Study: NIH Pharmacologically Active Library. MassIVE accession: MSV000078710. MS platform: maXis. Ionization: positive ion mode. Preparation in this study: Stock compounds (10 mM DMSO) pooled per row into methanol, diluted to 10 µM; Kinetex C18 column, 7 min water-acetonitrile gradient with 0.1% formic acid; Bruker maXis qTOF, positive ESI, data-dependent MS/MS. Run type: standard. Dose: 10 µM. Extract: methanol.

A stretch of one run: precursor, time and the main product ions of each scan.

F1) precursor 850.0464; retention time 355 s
strong (>30%): 808.002
medium (5-30%): 182.959 208.961 284.067 339.272 359.130 411.941 416.999 445.039 515.964 525.069 578.887 580.354 596.760 676.971 771.270 808.077 809.054

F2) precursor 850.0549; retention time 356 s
strong (>30%): 807.995 808.978 809.029
medium (5-30%): 105.071 174.015 247.003 250.173 253.153 345.281 346.881 431.943 523.938 541.948 628.781 628.986 656.035 803.504 809.976

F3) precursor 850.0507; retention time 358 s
strong (>30%): 614.851 808.006 808.991
medium (5-30%): 135.009 172.111 184.170 281.236 337.946 367.873 381.017 411.797 421.265 452.219 461.043 511.958 561.093 592.509 657.971

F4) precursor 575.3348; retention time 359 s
strong (>30%): 299.163
medium (5-30%): 121.071 166.051 177.098 203.048 235.174 272.152 277.184 278.172 300.168 300.245 301.235 303.128 317.172 318.168 321.132 415.197 546.257

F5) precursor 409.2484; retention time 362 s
strong (>30%): 156.077 220.172
medium (5-30%): 55.019 129.068 137.098 167.972 186.044 192.144 199.086 203.962 205.158 207.244 211.041 221.185 222.178 247.917 364.247 371.175

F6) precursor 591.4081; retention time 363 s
strong (>30%): 147.184 242.061 247.078 257.079 264.950 278.884 291.233 319.786 336.199 368.362 385.052 408.379 436.216 473.303 545.373 551.507 575.941 591.409

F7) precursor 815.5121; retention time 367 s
strong (>30%): 212.170 815.512
medium (5-30%): 201.076 206.906 247.085 268.960 284.879 311.287 335.133 357.138 438.134 537.385 552.817 568.291 619.315 671.222 759.289 775.898

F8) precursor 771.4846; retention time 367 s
strong (>30%): 771.486
medium (5-30%): 111.043 133.085 139.065 151.112 216.986 311.933 327.228 335.127 337.116 371.148 435.136 454.838 458.845 477.369 523.259 667.237 742.844

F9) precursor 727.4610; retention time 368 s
strong (>30%): 727.455
medium (5-30%): 110.024 127.041 169.080 202.063 230.114 276.106 278.934 279.061 294.940 340.307 375.205 447.200 451.129 504.711 601.305 657.372 689.793

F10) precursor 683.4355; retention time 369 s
strong (>30%): 683.434
medium (5-30%): 98.032 340.323 597.331
weak (<5%): 102.089 129.987 133.064 142.057 171.060 214.115 215.094 243.114 311.807 331.166 337.190 341.317 353.192 597.374

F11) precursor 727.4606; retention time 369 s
strong (>30%): 727.463
medium (5-30%): 137.063 163.112 183.094 212.054 250.900 252.884 352.956 398.108 419.184 424.917 438.176 479.480 481.177 525.132 550.204 581.241 655.347

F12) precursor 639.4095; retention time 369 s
strong (>30%): 639.407
medium (5-30%): 126.067 127.039 156.069 199.097 200.101 217.057 228.135 279.065 287.143 301.142 322.114 331.176 335.831 375.193 480.496 553.287 637.377

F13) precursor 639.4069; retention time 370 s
strong (>30%): 639.407
medium (5-30%): 138.957 199.094 216.094 218.079 233.128 235.074 243.134 275.148 301.140 301.173 322.153 360.230 393.436 434.065 442.499 553.301
weak (<5%): 170.096

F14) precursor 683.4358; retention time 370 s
strong (>30%): 683.433
medium (5-30%): 109.027 123.117 129.987 180.031 283.266 340.306 350.184 383.137 405.212 421.196 435.966 452.142 497.098 521.494 566.518 665.043 680.489

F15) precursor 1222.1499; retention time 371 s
strong (>30%): 301.143
medium (5-30%): 51.060 210.252 235.947 296.806 299.166 299.948 302.138 480.933 554.076 657.749 768.884 816.054 943.996 986.581 997.054 1029.261 1108.430

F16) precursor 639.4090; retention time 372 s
strong (>30%): 639.412
medium (5-30%): 127.036 139.881 162.819 199.089 210.143 230.117 272.152 294.954 311.301 316.952 325.187 359.187 398.052 446.279 456.911 513.260 539.015

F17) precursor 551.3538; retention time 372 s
strong (>30%): 551.352
medium (5-30%): 107.893 111.043 142.064 155.017 171.061 186.080 199.853 235.058 274.132 349.242 377.463 428.049 465.251 466.244 486.211 510.846 545.977

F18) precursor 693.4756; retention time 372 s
strong (>30%): 693.474
medium (5-30%): 149.132 199.125 301.142 326.271 339.088 341.320 362.370 365.118 398.187 410.074 413.266 487.194 498.097 510.891 593.051 627.330 674.479

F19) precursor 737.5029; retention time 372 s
strong (>30%): 158.957 198.166 250.138 314.896 327.149 338.880 343.213 360.334 418.044 418.134 433.029 437.980 463.941 486.487 509.439 560.051 584.729 737.501

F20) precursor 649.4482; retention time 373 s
strong (>30%): 649.448
medium (5-30%): 562.645 646.861
weak (<5%): 205.061 250.173 281.179 291.223 328.976 358.000 380.353 395.661 413.272 481.255 562.149 633.411 638.994 647.276 647.403

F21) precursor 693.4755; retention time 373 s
strong (>30%): 693.478
medium (5-30%): 139.075 193.158 227.120 247.138 260.871 284.107 315.183 327.145 360.323 364.187 413.267 415.363 419.178 442.239 453.222 476.126 564.516

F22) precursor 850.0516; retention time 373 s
strong (>30%): 808.008
medium (5-30%): 143.051 158.962 175.987 215.970 241.071 245.928 299.934 361.904 379.278 462.001 470.350 486.821 526.031 563.988 677.009 689.787 809.006

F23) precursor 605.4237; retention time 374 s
strong (>30%): 315.192 605.423
medium (5-30%): 127.009 209.102 289.270 291.223 307.122 314.184 314.215 316.197 317.214 332.876 367.316 399.233 437.242 520.986 533.728 602.345

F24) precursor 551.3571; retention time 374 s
strong (>30%): 551.352
medium (5-30%): 97.063 103.887 117.959 127.043 145.019 199.091 208.113 272.152 279.054 287.141 315.189 328.114 393.337 465.237 466.250 493.117 549.341

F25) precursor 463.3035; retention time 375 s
strong (>30%): 463.303
medium (5-30%): 131.971 176.915 187.090 216.090 255.076 267.002 269.871 277.192 299.927 304.178 337.158 340.233 356.916 385.166 392.222 460.317 461.347

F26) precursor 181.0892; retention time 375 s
strong (>30%): 107.050
medium (5-30%): 97.973 103.053 104.049 106.874 108.054 121.054 137.040 166.148

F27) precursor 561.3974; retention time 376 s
strong (>30%): 561.394
medium (5-30%): 75.955 179.983 315.193 319.676 347.233 385.869 390.996 393.219 455.228 541.564 552.658 559.802
weak (<5%): 233.094 287.151 337.087 494.138 541.768

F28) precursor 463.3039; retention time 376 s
strong (>30%): 463.301
medium (5-30%): 166.092 171.061 199.097 224.915 242.160 275.749 309.191 315.192 323.244 325.229 337.168 339.228 344.006 377.200 391.201 391.768 399.937

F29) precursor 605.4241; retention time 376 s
strong (>30%): 605.425
medium (5-30%): 98.921 144.957 219.179 269.920 279.147 301.128 301.201 314.212 315.195 316.198 320.847 323.867 339.279 352.011 372.895 379.174 420.134

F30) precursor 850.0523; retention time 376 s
strong (>30%): 807.993 808.080 809.015
medium (5-30%): 166.934 234.976 241.062 273.174 296.974 431.945 449.940 488.126 492.061 497.924 629.011 635.967 657.520 728.576 806.497
